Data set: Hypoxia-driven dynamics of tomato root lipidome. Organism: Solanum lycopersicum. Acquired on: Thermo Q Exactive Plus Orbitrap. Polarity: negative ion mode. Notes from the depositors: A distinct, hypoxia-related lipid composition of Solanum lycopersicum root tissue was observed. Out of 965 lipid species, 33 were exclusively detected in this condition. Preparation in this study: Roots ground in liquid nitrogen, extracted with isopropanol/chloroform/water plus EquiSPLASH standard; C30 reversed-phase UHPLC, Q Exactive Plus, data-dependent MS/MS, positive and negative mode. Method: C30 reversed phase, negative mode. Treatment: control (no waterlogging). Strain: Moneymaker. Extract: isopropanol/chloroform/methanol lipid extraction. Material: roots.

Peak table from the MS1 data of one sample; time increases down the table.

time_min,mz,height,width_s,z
20.51,199.8504,1.2e5,13,-
20.51,902.6949,1.1e5,14,1
20.51,115.9236,1.1e5,31,-
20.51,214.9088,9.7e4,22,-
20.51,115.9606,8.4e4,5,-
20.51,144.9281,7.8e4,17,-
20.53,201.8584,1.3e5,19,-
20.53,160.9344,8.7e4,25,-
20.53,160.8916,6.8e4,30,-
20.55,336.8557,1.0e5,24,-
20.55,158.9816,7.8e4,11,-
20.55,118.9315,7.5e4,31,-
20.55,190.8876,6.8e4,33,-
20.55,330.8571,6.6e4,21,-
20.56,118.9228,4.7e5,12,-
20.56,131.9144,2.2e5,17,-
20.56,112.9460,1.5e5,5,-
20.56,219.8782,1.4e5,30,-
20.56,115.8788,1.1e5,16,-
20.56,144.9176,7.7e4,6,-
20.57,130.9277,2.6e5,17,-
20.57,222.8778,2.3e5,30,-
20.57,115.9158,1.2e5,5,-
20.57,274.8959,1.0e5,17,-
20.57,248.9603,9.8e4,17,-
20.57,221.8784,9.3e4,29,-
20.57,342.8550,8.1e4,23,-
20.58,912.6703,2.8e5,11,1
20.58,113.0233,1.9e5,4,-
20.58,146.9265,1.4e5,28,-
20.58,216.8791,1.3e5,31,-
20.58,102.9305,1.1e5,26,-
20.58,115.9593,1.0e5,11,-
20.58,144.9165,7.7e4,27,-
20.58,144.9778,6.9e4,11,-
20.59,299.9192,6.4e4,18,-
20.61,885.6423,8.4e4,11,1
20.61,158.9898,7.5e4,22,-
20.62,160.9900,8.0e4,25,-
20.63,112.9803,1.8e5,12,-
20.63,113.0223,1.6e5,6,-
20.64,884.6391,1.5e5,9,-
20.64,115.9151,9.8e4,23,-
20.64,158.9674,8.6e4,12,-
20.64,127.0387,6.4e4,9,-
20.65,112.9459,1.7e5,5,-
20.67,115.8792,9.7e4,3,-
20.67,158.9094,8.3e4,15,-
20.69,115.9603,9.0e4,8,-
20.70,113.0234,2.1e5,7,-
20.70,158.9813,8.9e4,38,-
20.70,680.6180,8.1e4,11,1
20.70,826.5513,7.4e4,9,1
20.72,842.6075,1.3e5,11,1
20.73,158.9690,8.2e4,5,-
20.73,158.9110,7.7e4,3,-
20.74,796.6199,8.1e4,12,1
20.74,841.6058,3.9e5,11,-
20.76,112.9450,1.7e5,8,-
20.76,113.0220,1.0e5,3,-
20.76,115.8796,8.1e4,9,-
20.76,871.6268,4.4e5,12,1
20.76,239.0595,9.8e4,9,-
20.76,165.0399,6.5e4,10,-
20.78,112.9802,1.8e5,13,-
20.78,158.9681,8.7e4,18,-
20.78,131.0701,6.5e4,29,-
20.80,113.0228,2.0e5,3,-
20.82,112.9449,1.8e5,2,-
20.82,127.0388,6.9e4,10,-
20.83,117.9177,3.2e5,6,-
20.83,112.9805,1.8e5,6,-
20.83,117.0179,8.4e4,60,-
20.83,115.9155,7.4e4,13,-
20.84,158.9675,7.8e4,12,-
20.84,158.9110,6.5e4,7,-
20.88,130.9277,1.6e5,5,-
20.89,884.6858,1.7e5,10,-
20.94,113.0231,1.8e5,6,-
20.94,885.6879,8.9e4,10,1
20.97,113.0236,1.5e5,5,-
20.98,843.6360,1.8e5,8,1
20.99,149.9358,4.3e5,4,-
20.99,158.9829,6.5e4,7,-
21.00,112.9458,1.5e5,12,-
21.03,814.6243,6.4e4,8,-
21.04,855.6357,2.5e5,8,1
21.04,817.6207,8.4e4,7,1
21.06,812.6176,4.3e5,9,1
21.06,100.9245,2.3e5,7,-
21.06,698.6307,9.7e4,9,1
21.07,173.0810,4.2e5,6,-
21.07,131.0337,3.8e5,5,-
21.07,159.0652,3.3e5,6,-
21.07,128.0340,1.5e5,12,-
21.07,134.0460,1.3e5,8,-
21.07,185.0811,9.9e4,32,-
21.07,293.1760,9.7e4,18,1
21.07,171.0654,9.3e4,37,-
21.07,157.0496,9.1e4,39,-
21.07,112.9975,8.8e4,4,-
21.07,116.0339,7.9e4,7,-
21.07,143.0338,7.2e4,41,-
21.10,176.9124,2.1e5,4,-
21.10,129.0180,7.2e4,56,-
21.12,113.0226,2.0e5,10,-
21.12,130.9277,1.7e5,12,-
21.12,115.9591,8.2e4,12,-
21.12,159.0385,8.1e4,12,-
21.14,133.9223,4.4e5,17,-
21.14,180.9724,6.6e4,20,-
21.17,160.9728,4.3e5,9,-
21.17,112.9801,1.8e5,18,-
21.17,710.6309,1.7e5,10,-
21.17,224.8799,1.1e5,17,-
21.17,115.9150,7.9e4,12,-
21.17,317.0058,6.5e4,21,-
21.19,571.5097,4.9e5,11,1
21.19,186.1128,7.4e4,57,-
21.20,112.9883,2.2e5,480,-
21.21,112.9462,1.6e5,6,-
21.21,219.8782,1.3e5,17,-
21.21,778.6180,8.8e4,7,1
21.21,115.8798,8.2e4,8,-
21.21,160.9344,7.9e4,15,-
21.21,158.9110,7.8e4,8,-
21.21,711.6343,7.0e4,8,1
21.22,130.9277,2.2e5,5,-
21.22,158.9092,8.9e4,15,-
21.22,334.8547,7.6e4,13,-
21.22,330.8570,6.8e4,14,-
21.23,200.8582,4.0e5,18,-
21.23,112.9804,1.9e5,18,-
21.23,112.9450,1.8e5,13,-
21.23,146.9265,1.2e5,20,-
21.23,115.8787,9.3e4,15,-
21.23,158.9898,8.6e4,29,-
21.23,218.8774,7.9e4,17,-
21.23,333.8561,7.9e4,18,-
21.23,199.8504,7.8e4,15,1
21.23,303.8985,6.8e4,16,-
21.23,144.8655,6.7e4,14,-
21.24,118.9228,3.6e5,18,-
21.24,136.8904,1.3e5,20,-
21.24,294.9503,1.0e5,23,-
21.24,158.9676,9.6e4,20,-
21.24,335.8562,6.5e4,15,-
21.26,117.9177,4.3e5,22,-
21.26,146.9206,2.5e5,17,-
21.26,259.9007,2.3e5,17,-
21.26,336.8557,1.3e5,18,-
21.26,220.8770,1.3e5,18,-
21.26,216.8791,1.2e5,18,-
21.26,256.9063,1.2e5,15,-
21.26,115.9152,1.0e5,9,-
21.26,102.9305,1.0e5,18,-
21.26,115.9605,9.0e4,8,-
21.26,271.0161,8.6e4,22,-
21.26,201.8584,7.8e4,19,-
21.28,149.9358,4.9e5,27,-
21.28,134.8934,3.9e5,19,-
21.28,130.9277,2.3e5,8,-
21.28,222.8778,2.1e5,18,-
21.28,134.9206,1.5e5,19,-
21.28,248.9603,1.3e5,23,-
21.28,808.6293,1.0e5,9,1
21.28,144.9163,7.6e4,14,-
21.28,197.9625,7.6e4,22,-
21.28,221.8783,7.4e4,14,-
21.30,854.6187,1.6e5,10,1
21.30,888.6705,1.3e5,10,1
21.31,113.0226,1.8e5,5,-
21.35,112.9454,1.5e5,3,-
21.37,112.9803,1.5e5,9,-
21.38,815.6276,8.1e4,10,1
21.40,112.9444,8.7e4,2,-
21.42,976.7378,1.3e5,11,1
21.43,112.9452,1.6e5,13,-
21.43,112.9809,1.6e5,14,-
21.46,740.6415,1.6e5,17,1
21.48,133.9223,4.1e5,4,-
21.48,159.0383,8.6e4,20,-
21.48,698.6306,8.3e4,8,1
21.50,113.0231,2.0e5,17,-
21.53,117.9177,3.8e5,5,-
21.53,916.7101,1.8e5,15,-
21.53,115.9228,7.8e4,26,-
21.55,118.9228,4.1e5,8,-
21.55,100.9245,3.1e5,11,-
21.55,115.9606,8.3e4,9,-
21.57,199.8504,6.5e4,25,-
21.58,133.9224,5.3e5,6,-
21.58,665.6284,6.8e4,8,1
21.59,160.9173,3.8e5,24,-
21.59,145.9256,1.2e5,25,-
21.59,158.9812,9.5e4,14,-
21.59,115.8799,9.5e4,13,-
21.59,727.6209,8.4e4,8,1
21.59,822.6150,8.0e4,9,1
21.59,201.8584,7.6e4,24,-
